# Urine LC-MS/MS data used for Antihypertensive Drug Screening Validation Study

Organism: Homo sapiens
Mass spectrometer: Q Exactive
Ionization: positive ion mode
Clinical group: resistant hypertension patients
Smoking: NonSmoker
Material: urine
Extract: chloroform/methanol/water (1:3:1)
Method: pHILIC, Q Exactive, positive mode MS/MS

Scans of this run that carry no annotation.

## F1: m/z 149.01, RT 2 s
pico 149.014 intens. 20
pico 125.998 intens. 100
pico 123.982 intens. 3
pico 121.967 intens. 10
pico 119.030 intens. 2
pico 107.987 intens. 2
pico 89.911 intens. 1
pico 73.065 intens. 6
pico 62.929 intens. 51
pico 59.049 intens. 2

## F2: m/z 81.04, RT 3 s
pico 71.029 intens. 2
pico 54.034 intens. 100
pico 53.998 intens. 39

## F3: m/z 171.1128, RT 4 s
pico 171.113 intens. 98
pico 154.087 intens. 3
pico 126.092 intens. 3
pico 125.108 intens. 100
pico 112.076 intens. 9
pico 108.080 intens. 10
pico 100.112 intens. 3
pico 98.097 intens. 3
pico 89.071 intens. 11
pico 84.081 intens. 4
pico 83.086 intens. 4
pico 72.045 intens. 28
pico 57.058 intens. 9
pico 55.055 intens. 10

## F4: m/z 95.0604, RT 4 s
pico 95.060 intens. 33
pico 68.050 intens. 4
pico 54.034 intens. 92
pico 53.998 intens. 100

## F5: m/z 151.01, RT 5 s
pico 151.011 intens. 23
pico 127.996 intens. 100
pico 127.010 intens. 4
pico 123.965 intens. 7
pico 91.054 intens. 3
pico 89.059 intens. 21
pico 67.060 intens. 3
pico 64.927 intens. 52

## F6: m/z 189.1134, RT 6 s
pico 189.112 intens. 82
pico 148.087 intens. 43
pico 129.925 intens. 3
pico 123.965 intens. 6
pico 107.060 intens. 100
pico 66.034 intens. 43
pico 64.927 intens. 14
pico 62.982 intens. 15

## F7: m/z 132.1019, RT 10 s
pico 132.103 intens. 47
pico 114.092 intens. 17
pico 88.075 intens. 100
pico 79.004 intens. 6
pico 72.081 intens. 33
pico 70.065 intens. 68
pico 69.039 intens. 7

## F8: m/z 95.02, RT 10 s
pico 68.050 intens. 3
pico 54.034 intens. 98
pico 53.998 intens. 100

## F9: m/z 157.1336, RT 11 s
pico 157.134 intens. 7
pico 138.055 intens. 4
pico 114.091 intens. 30
pico 113.107 intens. 100
pico 112.970 intens. 4
pico 96.081 intens. 18
pico 88.076 intens. 4
pico 79.054 intens. 3
pico 72.081 intens. 14
pico 70.065 intens. 42
pico 58.065 intens. 6

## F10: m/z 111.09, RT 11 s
pico 111.092 intens. 100
pico 83.061 intens. 5
pico 70.065 intens. 33
pico 69.070 intens. 14

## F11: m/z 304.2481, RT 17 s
pico 199.168 intens. 11
pico 111.116 intens. 100
pico 83.086 intens. 2
pico 71.049 intens. 1
pico 69.070 intens. 79
pico 55.055 intens. 11
pico 53.003 intens. 8

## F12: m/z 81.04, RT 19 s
pico 54.034 intens. 100
pico 53.998 intens. 36
pico 53.060 intens. 2

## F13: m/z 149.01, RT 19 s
pico 125.998 intens. 100
pico 123.982 intens. 2
pico 123.965 intens. 2
pico 121.967 intens. 8
pico 107.987 intens. 2
pico 73.065 intens. 9
pico 62.929 intens. 39
pico 59.049 intens. 3
pico 55.935 intens. 1

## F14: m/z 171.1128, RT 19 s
pico 171.113 intens. 81
pico 126.092 intens. 2
pico 125.108 intens. 100
pico 111.092 intens. 2
pico 110.112 intens. 2
pico 110.084 intens. 2
pico 108.080 intens. 8
pico 89.071 intens. 8
pico 84.081 intens. 8
pico 72.045 intens. 30
pico 69.070 intens. 2
pico 60.903 intens. 2
pico 57.057 intens. 10
pico 55.055 intens. 7

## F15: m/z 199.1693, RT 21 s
pico 179.935 intens. 3
pico 164.006 intens. 3
pico 158.155 intens. 4
pico 111.117 intens. 63
pico 83.086 intens. 4
pico 69.070 intens. 100
pico 55.055 intens. 14
pico 53.003 intens. 3

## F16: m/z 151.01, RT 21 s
pico 151.011 intens. 24
pico 134.098 intens. 4
pico 127.996 intens. 100
pico 89.059 intens. 15
pico 64.927 intens. 50

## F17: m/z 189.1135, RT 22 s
pico 189.112 intens. 63
pico 148.087 intens. 39
pico 109.014 intens. 4
pico 107.060 intens. 100
pico 66.034 intens. 39
pico 64.927 intens. 8
pico 62.982 intens. 9
pico 61.044 intens. 4

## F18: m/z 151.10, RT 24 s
pico 127.995 intens. 100
pico 89.059 intens. 11
pico 64.927 intens. 49

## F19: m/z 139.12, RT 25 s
pico 139.123 intens. 100
pico 111.092 intens. 14
pico 111.056 intens. 6
pico 70.065 intens. 7
pico 56.965 intens. 28

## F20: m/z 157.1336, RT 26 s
pico 157.134 intens. 11
pico 121.039 intens. 7
pico 114.091 intens. 32
pico 113.107 intens. 100
pico 96.081 intens. 15
pico 70.065 intens. 52
pico 67.054 intens. 6
pico 61.027 intens. 6

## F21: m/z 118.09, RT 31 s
pico 81.114 intens. 14
pico 68.881 intens. 11
pico 59.073 intens. 64
pico 58.066 intens. 100

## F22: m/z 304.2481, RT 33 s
pico 199.168 intens. 11
pico 111.117 intens. 100
pico 83.086 intens. 2
pico 69.070 intens. 71
pico 55.055 intens. 10
pico 53.003 intens. 5

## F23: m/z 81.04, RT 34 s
pico 54.034 intens. 100
pico 53.998 intens. 41

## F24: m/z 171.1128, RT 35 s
pico 171.113 intens. 65
pico 126.092 intens. 3
pico 125.108 intens. 100
pico 108.080 intens. 8
pico 91.101 intens. 2
pico 90.931 intens. 2
pico 89.071 intens. 12
pico 84.081 intens. 8
pico 83.086 intens. 3
pico 77.075 intens. 2
pico 72.044 intens. 24
pico 57.058 intens. 10
pico 55.055 intens. 8

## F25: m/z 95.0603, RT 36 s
pico 95.060 intens. 40
pico 68.050 intens. 5
pico 66.989 intens. 2
pico 56.911 intens. 2
pico 54.034 intens. 77
pico 53.998 intens. 100

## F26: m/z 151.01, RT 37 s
pico 151.011 intens. 21
pico 127.995 intens. 100
pico 107.057 intens. 4
pico 89.059 intens. 11
pico 64.927 intens. 55

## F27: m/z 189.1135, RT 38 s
pico 189.112 intens. 65
pico 185.081 intens. 3
pico 167.967 intens. 5
pico 148.087 intens. 45
pico 123.964 intens. 4
pico 107.060 intens. 100
pico 66.034 intens. 43
pico 64.927 intens. 7
pico 62.982 intens. 15

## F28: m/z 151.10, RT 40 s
pico 127.995 intens. 100
pico 89.059 intens. 9
pico 83.883 intens. 4
pico 64.927 intens. 50

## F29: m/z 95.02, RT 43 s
pico 79.923 intens. 3
pico 68.050 intens. 4
pico 67.029 intens. 3
pico 55.997 intens. 3
pico 54.034 intens. 83
pico 53.998 intens. 100

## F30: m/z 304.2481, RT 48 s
pico 240.172 intens. 1
pico 199.168 intens. 15
pico 111.116 intens. 100
pico 83.085 intens. 2
pico 69.070 intens. 75
pico 57.070 intens. 1
pico 55.055 intens. 12
pico 53.003 intens. 5

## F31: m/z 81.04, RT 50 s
pico 66.917 intens. 2
pico 54.034 intens. 100
pico 53.998 intens. 36

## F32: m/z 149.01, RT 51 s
pico 125.997 intens. 100
pico 121.967 intens. 10
pico 73.065 intens. 9
pico 73.028 intens. 2
pico 62.929 intens. 48
pico 61.072 intens. 1
pico 59.049 intens. 3

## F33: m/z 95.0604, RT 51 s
pico 95.060 intens. 36
pico 77.996 intens. 2
pico 74.096 intens. 3
pico 68.050 intens. 3
pico 54.034 intens. 78
pico 53.998 intens. 100
pico 50.050 intens. 2

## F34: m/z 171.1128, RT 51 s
pico 171.113 intens. 79
pico 154.087 intens. 3
pico 126.092 intens. 2
pico 125.107 intens. 100
pico 112.076 intens. 3
pico 108.080 intens. 9
pico 98.096 intens. 2
pico 89.071 intens. 11
pico 84.081 intens. 13
pico 83.085 intens. 2
pico 72.044 intens. 29
pico 69.070 intens. 2
pico 57.058 intens. 5
pico 55.054 intens. 4

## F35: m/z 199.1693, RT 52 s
pico 158.155 intens. 16
pico 111.116 intens. 71
pico 109.944 intens. 3
pico 83.086 intens. 3
pico 69.070 intens. 100
pico 55.055 intens. 14
pico 53.003 intens. 12

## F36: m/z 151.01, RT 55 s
pico 151.011 intens. 23
pico 127.996 intens. 100
pico 124.876 intens. 4
pico 123.965 intens. 14
pico 90.896 intens. 3
pico 89.060 intens. 18
pico 64.927 intens. 55
pico 61.065 intens. 3

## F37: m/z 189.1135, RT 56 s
pico 189.113 intens. 99
pico 185.088 intens. 5
pico 148.087 intens. 62
pico 107.060 intens. 100
pico 106.904 intens. 6
pico 87.114 intens. 6
pico 66.034 intens. 46
pico 64.927 intens. 7
pico 62.982 intens. 9
pico 62.885 intens. 4

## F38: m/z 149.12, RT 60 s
pico 125.997 intens. 100
pico 121.967 intens. 5
pico 110.935 intens. 2
pico 107.988 intens. 3
pico 92.865 intens. 2
pico 81.971 intens. 2
pico 76.986 intens. 2
pico 73.065 intens. 4
pico 68.034 intens. 2
pico 62.929 intens. 63
pico 59.049 intens. 3

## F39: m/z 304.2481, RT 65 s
pico 199.171 intens. 13
pico 111.117 intens. 100
pico 83.086 intens. 2
pico 69.070 intens. 73
pico 55.055 intens. 11
pico 53.003 intens. 6

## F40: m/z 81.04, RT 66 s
pico 72.014 intens. 2
pico 54.034 intens. 100
pico 53.998 intens. 35

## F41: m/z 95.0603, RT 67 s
pico 95.060 intens. 46
pico 68.050 intens. 6
pico 54.922 intens. 2
pico 54.034 intens. 68
pico 53.998 intens. 100

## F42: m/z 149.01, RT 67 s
pico 125.998 intens. 100
pico 121.967 intens. 11
pico 116.854 intens. 2
pico 107.988 intens. 2
pico 96.044 intens. 3
pico 85.012 intens. 2
pico 81.079 intens. 3
pico 73.065 intens. 5
pico 62.929 intens. 51
pico 59.049 intens. 5

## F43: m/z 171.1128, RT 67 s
pico 171.113 intens. 84
pico 125.108 intens. 100
pico 112.076 intens. 3
pico 108.080 intens. 8
pico 89.071 intens. 10
pico 84.081 intens. 8
pico 83.086 intens. 3
pico 83.008 intens. 2
pico 72.045 intens. 21
pico 69.070 intens. 2
pico 57.057 intens. 10
pico 55.055 intens. 3

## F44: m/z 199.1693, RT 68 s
pico 158.155 intens. 10
pico 111.117 intens. 70
pico 69.070 intens. 100
pico 57.070 intens. 3
pico 55.055 intens. 18
pico 53.003 intens. 6

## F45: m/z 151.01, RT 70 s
pico 151.011 intens. 10
pico 127.995 intens. 100
pico 123.965 intens. 5
pico 89.059 intens. 16
pico 64.927 intens. 50

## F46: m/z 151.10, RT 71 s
pico 127.995 intens. 100
pico 123.965 intens. 8
pico 89.059 intens. 11
pico 64.927 intens. 56

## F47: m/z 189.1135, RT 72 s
pico 189.113 intens. 82
pico 173.086 intens. 5
pico 148.087 intens. 44
pico 122.004 intens. 4
pico 107.060 intens. 100
pico 66.034 intens. 52
pico 62.982 intens. 11

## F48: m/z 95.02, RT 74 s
pico 68.050 intens. 4
pico 67.029 intens. 3
pico 55.042 intens. 2
pico 54.034 intens. 72
pico 53.998 intens. 100

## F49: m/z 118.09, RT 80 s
pico 115.851 intens. 10
pico 93.103 intens. 12
pico 59.073 intens. 44
pico 58.065 intens. 100

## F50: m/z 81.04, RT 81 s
pico 54.034 intens. 100
pico 53.998 intens. 32

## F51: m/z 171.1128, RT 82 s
pico 171.113 intens. 89
pico 142.086 intens. 2
pico 125.108 intens. 100
pico 108.080 intens. 11
pico 100.112 intens. 2
pico 89.071 intens. 16
pico 84.081 intens. 4
pico 83.085 intens. 3
pico 72.045 intens. 23
pico 69.070 intens. 2
pico 58.065 intens. 2
pico 57.057 intens. 10
pico 55.055 intens. 7

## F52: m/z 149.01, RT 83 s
pico 125.997 intens. 100
pico 121.967 intens. 11
pico 104.869 intens. 2
pico 73.065 intens. 4
pico 62.929 intens. 45
pico 59.049 intens. 4

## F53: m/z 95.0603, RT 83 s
pico 95.060 intens. 37
pico 68.049 intens. 3
pico 67.029 intens. 2
pico 55.042 intens. 2
pico 54.034 intens. 74
pico 53.998 intens. 100

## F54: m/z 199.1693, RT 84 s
pico 161.916 intens. 3
pico 158.155 intens. 11
pico 111.116 intens. 76
pico 83.086 intens. 3
pico 76.924 intens. 3
pico 74.096 intens. 3
pico 69.070 intens. 100
pico 64.085 intens. 3
pico 55.057 intens. 2
pico 55.055 intens. 17
pico 53.003 intens. 7

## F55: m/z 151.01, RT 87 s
pico 151.011 intens. 14
pico 127.996 intens. 100
pico 123.965 intens. 7
pico 89.059 intens. 21
pico 64.927 intens. 61

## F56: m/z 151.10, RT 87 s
pico 127.996 intens. 100
pico 89.059 intens. 23
pico 64.968 intens. 5
pico 64.927 intens. 59
pico 58.020 intens. 5

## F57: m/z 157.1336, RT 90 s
pico 157.134 intens. 7
pico 153.097 intens. 7
pico 113.107 intens. 100
pico 96.081 intens. 31
pico 81.070 intens. 7
pico 72.081 intens. 13
pico 70.065 intens. 60
pico 59.952 intens. 6

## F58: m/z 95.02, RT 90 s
pico 77.881 intens. 2
pico 76.094 intens. 2
pico 68.050 intens. 4
pico 67.029 intens. 3
pico 54.034 intens. 79
pico 53.998 intens. 100
pico 52.899 intens. 2

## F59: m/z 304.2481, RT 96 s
pico 199.169 intens. 16
pico 111.116 intens. 100
pico 83.086 intens. 2
pico 71.049 intens. 2
pico 69.070 intens. 79
pico 55.055 intens. 12
pico 53.003 intens. 7

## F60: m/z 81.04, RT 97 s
pico 54.034 intens. 100
pico 53.998 intens. 41
pico 50.939 intens. 3

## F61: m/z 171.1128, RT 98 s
pico 171.113 intens. 78
pico 159.180 intens. 2
pico 142.087 intens. 2
pico 126.092 intens. 4
pico 125.108 intens. 100
pico 112.076 intens. 3
pico 108.080 intens. 11
pico 89.071 intens. 10
pico 84.081 intens. 7
pico 83.085 intens. 2
pico 72.045 intens. 23
pico 69.070 intens. 2
pico 57.058 intens. 11
pico 55.054 intens. 10

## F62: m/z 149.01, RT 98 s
pico 125.997 intens. 100
pico 121.967 intens. 10
pico 107.987 intens. 3
pico 105.889 intens. 2
pico 97.045 intens. 2
pico 73.065 intens. 9
pico 62.929 intens. 47
pico 59.904 intens. 2
pico 59.049 intens. 5
pico 56.045 intens. 2
pico 53.973 intens. 2

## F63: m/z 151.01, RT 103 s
pico 151.011 intens. 22
pico 127.996 intens. 100
pico 89.059 intens. 12
pico 64.927 intens. 55
pico 57.068 intens. 5

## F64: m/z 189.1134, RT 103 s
pico 189.113 intens. 76
pico 165.844 intens. 4
pico 148.087 intens. 48
pico 123.963 intens. 4
pico 107.060 intens. 100
pico 66.034 intens. 45
pico 64.927 intens. 4
pico 62.982 intens. 18

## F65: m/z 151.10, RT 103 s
pico 131.868 intens. 6
pico 127.996 intens. 100
pico 123.963 intens. 9
pico 96.079 intens. 5
pico 89.059 intens. 24
pico 64.927 intens. 59

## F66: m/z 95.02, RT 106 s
pico 86.863 intens. 2
pico 68.050 intens. 3
pico 64.981 intens. 2
pico 54.034 intens. 90
pico 53.998 intens. 100

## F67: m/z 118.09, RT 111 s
pico 100.872 intens. 12
pico 59.073 intens. 54
pico 58.066 intens. 100

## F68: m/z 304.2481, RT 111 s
pico 199.169 intens. 11
pico 111.116 intens. 100
pico 83.086 intens. 2
pico 69.070 intens. 67
pico 55.055 intens. 11
pico 53.003 intens. 4

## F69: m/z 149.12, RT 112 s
pico 135.993 intens. 3
pico 125.997 intens. 100
pico 121.967 intens. 4
pico 107.987 intens. 3
pico 100.033 intens. 2
pico 82.887 intens. 2
pico 73.065 intens. 5
pico 62.929 intens. 53
pico 59.049 intens. 4

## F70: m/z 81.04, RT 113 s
pico 72.937 intens. 2
pico 54.034 intens. 100
pico 53.998 intens. 39

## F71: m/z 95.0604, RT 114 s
pico 95.060 intens. 31
pico 71.090 intens. 2
pico 69.895 intens. 2
pico 68.050 intens. 4
pico 67.029 intens. 2
pico 63.093 intens. 2
pico 54.034 intens. 86
pico 53.998 intens. 100

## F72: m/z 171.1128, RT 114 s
pico 171.113 intens. 73
pico 154.087 intens. 3
pico 125.107 intens. 100
pico 114.091 intens. 2
pico 112.076 intens. 7
pico 108.081 intens. 7
pico 100.112 intens. 2
pico 89.071 intens. 10
pico 84.081 intens. 8
pico 83.086 intens. 4
pico 72.044 intens. 16
pico 69.070 intens. 2
pico 57.058 intens. 7
pico 55.055 intens. 9

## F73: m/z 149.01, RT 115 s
pico 125.997 intens. 100
pico 121.967 intens. 9
pico 103.945 intens. 2
pico 80.940 intens. 2
pico 80.069 intens. 2
pico 73.065 intens. 4
pico 62.929 intens. 49
pico 61.020 intens. 2
pico 59.049 intens. 3
pico 58.974 intens. 2
pico 54.038 intens. 2

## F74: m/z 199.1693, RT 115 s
pico 180.999 intens. 2
pico 158.155 intens. 6
pico 111.117 intens. 64
pico 102.900 intens. 2
pico 83.086 intens. 5
pico 74.096 intens. 3
pico 69.070 intens. 100
pico 57.070 intens. 2
pico 55.055 intens. 16
pico 53.998 intens. 2
pico 53.003 intens. 10

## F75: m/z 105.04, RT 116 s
pico 101.286 intens. 55
pico 75.228 intens. 56
pico 74.271 intens. 53
pico 74.096 intens. 100
pico 60.098 intens. 61
pico 53.082 intens. 44
pico 50.624 intens. 58

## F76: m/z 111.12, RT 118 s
pico 83.060 intens. 13
pico 70.065 intens. 50
pico 69.070 intens. 100
pico 55.055 intens. 17

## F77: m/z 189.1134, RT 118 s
pico 189.112 intens. 75
pico 148.086 intens. 37
pico 124.870 intens. 4
pico 123.965 intens. 5
pico 107.060 intens. 100
pico 66.034 intens. 47
pico 64.927 intens. 6
pico 62.982 intens. 18

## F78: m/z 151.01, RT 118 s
pico 151.011 intens. 20
pico 127.996 intens. 100
pico 123.965 intens. 6
pico 97.964 intens. 6
pico 89.059 intens. 27
pico 64.927 intens. 48

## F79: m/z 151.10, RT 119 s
pico 127.996 intens. 100
pico 123.965 intens. 11
pico 89.060 intens. 31
pico 64.927 intens. 70

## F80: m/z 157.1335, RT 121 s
pico 114.091 intens. 14
pico 113.107 intens. 100
pico 111.055 intens. 8
pico 96.081 intens. 12
pico 88.075 intens. 8
pico 81.070 intens. 8
pico 72.080 intens. 9
pico 70.065 intens. 53
pico 55.055 intens. 8

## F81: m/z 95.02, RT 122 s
pico 68.050 intens. 4
pico 67.029 intens. 2
pico 56.081 intens. 2
pico 55.042 intens. 2
pico 54.034 intens. 68
pico 53.998 intens. 100
pico 53.942 intens. 2

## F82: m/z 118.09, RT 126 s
pico 96.862 intens. 11
pico 59.073 intens. 61
pico 58.066 intens. 100

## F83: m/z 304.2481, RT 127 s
pico 199.169 intens. 15
pico 111.116 intens. 100
pico 83.086 intens. 4
pico 71.049 intens. 1
pico 69.070 intens. 68
pico 55.054 intens. 9
pico 53.003 intens. 5

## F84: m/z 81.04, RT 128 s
pico 75.954 intens. 2
pico 54.034 intens. 100
pico 53.998 intens. 35

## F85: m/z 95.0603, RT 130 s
pico 95.060 intens. 28
pico 68.050 intens. 4
pico 54.034 intens. 79
pico 53.998 intens. 100

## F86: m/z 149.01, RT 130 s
pico 149.014 intens. 18
pico 125.998 intens. 100
pico 121.967 intens. 9
pico 73.065 intens. 10
pico 72.985 intens. 2
pico 62.929 intens. 48

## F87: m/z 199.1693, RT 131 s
pico 193.122 intens. 2
pico 158.153 intens. 12
pico 111.117 intens. 66
pico 69.070 intens. 100
pico 67.054 intens. 3
pico 55.055 intens. 22
pico 53.003 intens. 6

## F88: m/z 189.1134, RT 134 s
pico 189.112 intens. 68
pico 160.909 intens. 5
pico 148.087 intens. 35
pico 134.090 intens. 4
pico 107.060 intens. 100
pico 66.034 intens. 51
pico 64.927 intens. 7
pico 62.982 intens. 21
pico 57.888 intens. 3

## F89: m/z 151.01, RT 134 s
pico 151.011 intens. 26
pico 142.101 intens. 6
pico 132.002 intens. 7
pico 127.995 intens. 100
pico 123.963 intens. 7
pico 114.115 intens. 6
pico 91.119 intens. 6
pico 89.059 intens. 15
pico 64.927 intens. 71

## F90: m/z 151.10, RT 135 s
pico 145.915 intens. 6
pico 127.996 intens. 100
pico 89.060 intens. 31
pico 64.927 intens. 73

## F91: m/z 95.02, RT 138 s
pico 67.029 intens. 2
pico 54.034 intens. 76
pico 53.998 intens. 100
pico 52.981 intens. 2
